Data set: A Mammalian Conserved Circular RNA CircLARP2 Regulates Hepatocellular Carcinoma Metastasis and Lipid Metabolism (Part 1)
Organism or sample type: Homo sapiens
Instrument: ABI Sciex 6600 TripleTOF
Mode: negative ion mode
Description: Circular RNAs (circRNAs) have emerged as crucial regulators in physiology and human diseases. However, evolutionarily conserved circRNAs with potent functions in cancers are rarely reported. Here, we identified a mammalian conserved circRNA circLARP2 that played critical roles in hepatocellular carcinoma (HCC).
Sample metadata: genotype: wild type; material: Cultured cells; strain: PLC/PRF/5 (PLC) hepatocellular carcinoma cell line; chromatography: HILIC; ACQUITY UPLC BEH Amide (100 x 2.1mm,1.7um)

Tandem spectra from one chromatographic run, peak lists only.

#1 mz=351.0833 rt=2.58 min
mz,intensity
269.0537,33
255.2251,33
255.1622,33
227.0736,33
223.1712,33
165.0605,67
147.0428,67
91.0553,33
61.9895,100
59.0158,67
59.0082,33

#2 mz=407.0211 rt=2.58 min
mz,intensity
347.0269,33
265.0354,33
243.0586,67
230.9543,33
214.9938,33
204.0282,33
192.0525,100
190.9577,33
163.0376,33
153.0303,33
151.0086,67
121.9426,33
119.9446,33
110.0220,33
91.0513,33
74.0048,33
61.9851,33
59.0115,67

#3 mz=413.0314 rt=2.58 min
mz,intensity
331.0541,33
248.9362,33
242.1722,33
226.0479,33
204.9666,33
174.0544,100
146.9661,33
128.0135,33
111.0206,33
87.0065,33
61.9840,33
59.0136,33

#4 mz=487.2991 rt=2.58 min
mz,intensity
444.1525,25
289.0945,25
243.0608,100
165.0587,25
146.9644,25
61.9884,25

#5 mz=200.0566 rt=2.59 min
mz,intensity
61.9906,100

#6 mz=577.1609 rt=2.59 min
mz,intensity
333.0795,6
289.1016,6
192.0486,100
171.0642,6
165.0551,11
61.9829,6

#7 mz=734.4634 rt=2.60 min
mz,intensity
734.4671,17
675.4333,4
674.4368,13
674.4076,4
661.4218,9
660.9159,4
660.5330,4
660.5150,34
660.4103,100
660.3705,9
659.4862,4
616.4734,9
616.4489,9
506.3106,4
281.2476,13
271.2246,9
171.0992,13

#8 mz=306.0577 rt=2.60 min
mz,intensity
61.9895,100

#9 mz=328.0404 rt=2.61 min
mz,intensity
200.0536,11
165.0442,11
126.9758,21
111.0191,11
110.0265,11
110.0161,11
92.9231,11
61.9906,100

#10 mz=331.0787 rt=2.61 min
mz,intensity
258.9243,8
87.0078,100
72.9905,8
59.0190,16

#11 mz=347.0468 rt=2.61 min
mz,intensity
215.0062,100
174.0155,50
164.0331,100
160.0427,50
150.0225,50
133.0039,100
132.9942,50
110.0309,50
110.0265,100
87.0117,100
74.0242,50
59.0136,100
42.0006,100

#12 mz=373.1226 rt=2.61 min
mz,intensity
215.0000,50
129.0553,100
59.0115,100

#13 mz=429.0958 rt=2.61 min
mz,intensity
347.0452,100
317.0569,33
294.9388,33
278.9946,33
265.0514,33
229.0449,33
215.0103,100
129.0537,33
125.0704,33
119.9399,33
111.0191,67
74.0242,33
59.0136,67

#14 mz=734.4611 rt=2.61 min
mz,intensity
674.4586,40
661.4253,40
660.5258,20
660.5113,60
660.4138,100
506.3296,20
347.0374,20
281.2382,20
271.2384,20
171.1102,40

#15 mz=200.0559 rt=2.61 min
mz,intensity
74.0242,100

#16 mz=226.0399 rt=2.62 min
mz,intensity
164.0421,25
158.0562,25
130.0629,25
122.0341,25
117.0339,50
72.9905,25
61.9873,100

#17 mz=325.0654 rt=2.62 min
mz,intensity
281.1015,40
254.0837,20
243.0652,40
236.0796,20
200.0536,40
192.9551,20
152.0290,20
140.0301,20
128.0087,20
111.0162,80
110.0235,100
92.9299,20
82.0234,20
80.9200,80
66.0362,20
61.9873,20
59.0115,20
42.0015,40
41.9960,40

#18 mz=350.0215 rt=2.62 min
mz,intensity
265.1383,50
146.9610,50
110.0265,50
61.9928,50
61.9829,50
59.0136,100
41.9987,50

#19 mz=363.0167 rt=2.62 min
mz,intensity
350.2119,100
174.0192,100
123.9947,100
119.9399,100
118.9249,100
92.9231,100
87.0065,100
61.9873,100

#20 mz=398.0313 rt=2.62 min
mz,intensity
352.0576,33
352.0392,100
281.2429,33
61.9928,33

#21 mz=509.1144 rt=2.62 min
mz,intensity
352.0313,100
308.0594,100
284.2672,50
281.2358,50
243.0674,50
243.0498,50

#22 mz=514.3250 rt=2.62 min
mz,intensity
429.1171,20
382.0296,20
377.0529,20
301.1195,20
301.1024,20
269.0813,20
265.1566,20
243.0630,20
200.0556,20
61.9895,100

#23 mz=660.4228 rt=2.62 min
mz,intensity
660.4247,67
281.2476,100
197.1112,33
171.0991,67

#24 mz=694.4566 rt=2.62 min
mz,intensity
660.4933,33
660.4355,100
660.4102,100
621.4304,33
620.4465,33
620.4219,100
620.3729,67
326.0748,33
171.1028,67

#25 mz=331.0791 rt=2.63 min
mz,intensity
248.9582,11
110.0279,44
91.0593,11
87.0064,100
82.0297,11
42.0024,33

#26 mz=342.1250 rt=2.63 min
mz,intensity
268.0541,16
206.0864,33
191.0624,100
146.9609,16
87.0051,16
61.9884,16
59.0147,16

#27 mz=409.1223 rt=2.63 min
mz,intensity
255.0902,8
241.0690,4
211.1071,4
205.9453,4
200.0595,4
194.0104,4
165.0549,100
163.0411,4
152.9955,12
147.0444,37
146.9626,4
134.0462,4
126.9821,8
119.9445,8
119.0428,4
87.0103,4
74.0024,4
61.9850,4
59.0125,8

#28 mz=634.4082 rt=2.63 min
mz,intensity
634.4153,50
553.0743,4
552.7935,4
480.3032,11
462.2971,4
460.9748,4
409.3927,4
367.1192,4
255.2361,38
185.1156,4
172.1059,4
171.1027,100
165.0531,15
147.0393,7
119.9398,4
119.0474,4

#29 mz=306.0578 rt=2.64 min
mz,intensity
61.9895,100

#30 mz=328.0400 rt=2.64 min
mz,intensity
267.0819,25
200.0495,25
126.9726,25
111.0191,100
110.0205,50
61.9917,50
41.9987,50

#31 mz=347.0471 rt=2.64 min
mz,intensity
215.0040,100
192.0212,50
174.0135,100
132.9990,50
124.0040,50
122.0248,50
111.0176,50
110.0205,100
74.0241,50
61.9873,50
59.0114,100
41.9960,50

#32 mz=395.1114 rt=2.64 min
mz,intensity
59.0158,100

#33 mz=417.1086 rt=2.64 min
mz,intensity
305.0676,33
285.0541,33
192.0484,100
174.0580,33
92.9231,33
62.9657,33
59.0179,67

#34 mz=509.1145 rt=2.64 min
mz,intensity
345.0062,33
308.0370,33
283.2469,33
281.2474,33
265.1473,33
243.0672,100
192.0426,67
176.0099,67
152.9850,33
111.0132,33

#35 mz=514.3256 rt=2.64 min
mz,intensity
382.0294,14
308.0469,14
281.2521,14
265.0374,14
243.0650,28
61.9895,100

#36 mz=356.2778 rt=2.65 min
mz,intensity
200.0515,20
193.0233,20
168.9846,20
149.0447,40
144.9628,20
134.0478,40
129.0504,20
122.0232,20
119.9506,40
116.0327,40
111.0205,20
110.0249,20
94.9235,20
74.0265,60
61.9884,60
59.0157,100

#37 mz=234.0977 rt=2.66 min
mz,intensity
100.0437,100

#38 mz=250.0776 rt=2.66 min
mz,intensity
235.1154,100
191.0527,100
175.0326,100
165.0531,100
147.0427,100
121.0287,100
100.0339,100
87.0077,100
61.9884,100
42.0024,100

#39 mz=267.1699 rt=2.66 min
mz,intensity
250.1413,100
179.0485,50
98.9519,50
61.9884,50
59.0125,50
41.9978,50

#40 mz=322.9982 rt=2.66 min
mz,intensity
243.0562,33
235.0508,33
200.0515,33
190.9673,67
153.0285,33
152.0306,33
140.0283,33
119.9445,33
116.9654,33
111.0220,100
110.0279,100
78.9201,67
59.0179,67

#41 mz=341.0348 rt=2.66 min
mz,intensity
200.0515,50
146.9626,50
140.0350,50
111.0176,50
92.9271,50
74.0241,50
61.9850,50
59.0168,50
42.0014,100

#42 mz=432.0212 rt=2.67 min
mz,intensity
370.1299,100
119.9414,100
59.0114,100

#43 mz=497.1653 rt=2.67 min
mz,intensity
497.1639,100
283.2563,50
171.9842,100
146.9660,50
87.0090,50
61.9928,50

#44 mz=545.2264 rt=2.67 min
mz,intensity
497.1545,75
301.1656,50
301.1510,75
297.2186,25
283.2658,25
283.2516,25
267.1668,100
266.8110,25
266.3361,25
119.9429,25

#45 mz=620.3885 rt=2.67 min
mz,intensity
563.3424,33
484.8314,33
480.2939,33
354.8788,33
301.1730,33
267.1691,33
255.2316,33
171.1027,100
157.0807,100

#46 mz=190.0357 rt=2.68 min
mz,intensity
148.0174,50
147.0326,100
143.8604,50
119.0399,50
119.0322,50
92.0273,100
65.9963,50
41.9960,50

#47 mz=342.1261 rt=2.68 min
mz,intensity
248.1300,3
243.0631,3
226.0522,3
206.0988,16
206.0867,16
200.0518,3
191.0646,100
175.0272,3
152.0412,7
152.0343,7
122.0202,3
116.9306,3
111.0192,10
110.0250,10
100.9355,3
94.9277,10
92.9286,13

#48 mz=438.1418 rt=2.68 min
mz,intensity
372.1958,33
372.1687,33
310.0605,33
262.7916,33
206.0867,100
191.0685,67
187.0826,33
170.0532,33
152.8810,33
134.0464,33
119.9461,67
94.9222,33
92.9340,33
61.9918,33
61.9851,33

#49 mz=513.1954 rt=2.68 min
mz,intensity
469.2512,20
389.1539,20
345.1371,40
301.1075,80
269.0815,40
155.0464,100
134.0480,20

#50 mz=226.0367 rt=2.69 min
mz,intensity
208.0216,33
134.0334,33
117.0385,100
61.9907,33
61.9840,33
59.0137,33

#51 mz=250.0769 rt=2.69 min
mz,intensity
191.0646,100
175.0309,33
59.0126,33

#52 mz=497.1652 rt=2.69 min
mz,intensity
497.1645,100
479.3004,31
479.2634,31
417.1915,31
283.2614,62
255.1758,15
223.1818,46
172.9902,15
171.9844,46
92.9273,31

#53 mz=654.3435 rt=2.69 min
mz,intensity
580.2839,75
497.1676,100
497.1394,25
479.2696,25
327.2355,75
286.7699,25
94.9236,25
59.0126,25

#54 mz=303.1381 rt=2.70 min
mz,intensity
224.1798,33
200.0416,33
152.0306,100
140.0316,33
135.0469,33
134.0462,67
130.0917,100
111.0191,100
110.0234,100
107.0373,33
98.0580,67
82.0284,67
74.0265,67
66.0350,33
46.9973,67
41.9996,67

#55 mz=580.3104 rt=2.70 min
mz,intensity
506.3228,100
506.2944,20
327.2249,20
326.7473,20
281.2474,60
272.7909,20
270.7987,20
268.8000,60
253.2242,20
94.9221,20

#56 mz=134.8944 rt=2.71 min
mz,intensity
134.8935,44
108.0368,3
107.0358,3
99.9257,100

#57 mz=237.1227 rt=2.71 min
mz,intensity
195.1138,67
121.0303,33
104.0578,67
99.9243,67
91.0579,33
89.0432,33
88.0423,100
80.9616,33
75.0078,33
66.0361,100
61.9884,67
59.0125,67
44.0129,33

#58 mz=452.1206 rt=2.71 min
mz,intensity
416.1985,20
410.3314,20
354.1459,20
317.1342,20
317.0817,60
317.0692,100
255.2271,60
229.0490,20
227.2026,20
227.1899,20
200.1091,20
199.0432,60
157.0313,20
146.8689,20
144.8799,20
144.8630,20
141.0211,40
134.0413,60
130.0901,20
92.9258,40

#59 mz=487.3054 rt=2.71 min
mz,intensity
452.1149,100
451.3384,100
451.1862,100
444.1166,100
416.2243,100
410.3314,100
317.0542,100
134.0527,100

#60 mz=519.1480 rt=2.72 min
mz,intensity
519.1482,100
407.1128,67
406.1098,33
272.0743,100
271.0531,33
268.8046,33
134.0446,67
112.0177,33
111.0191,67
59.0136,33
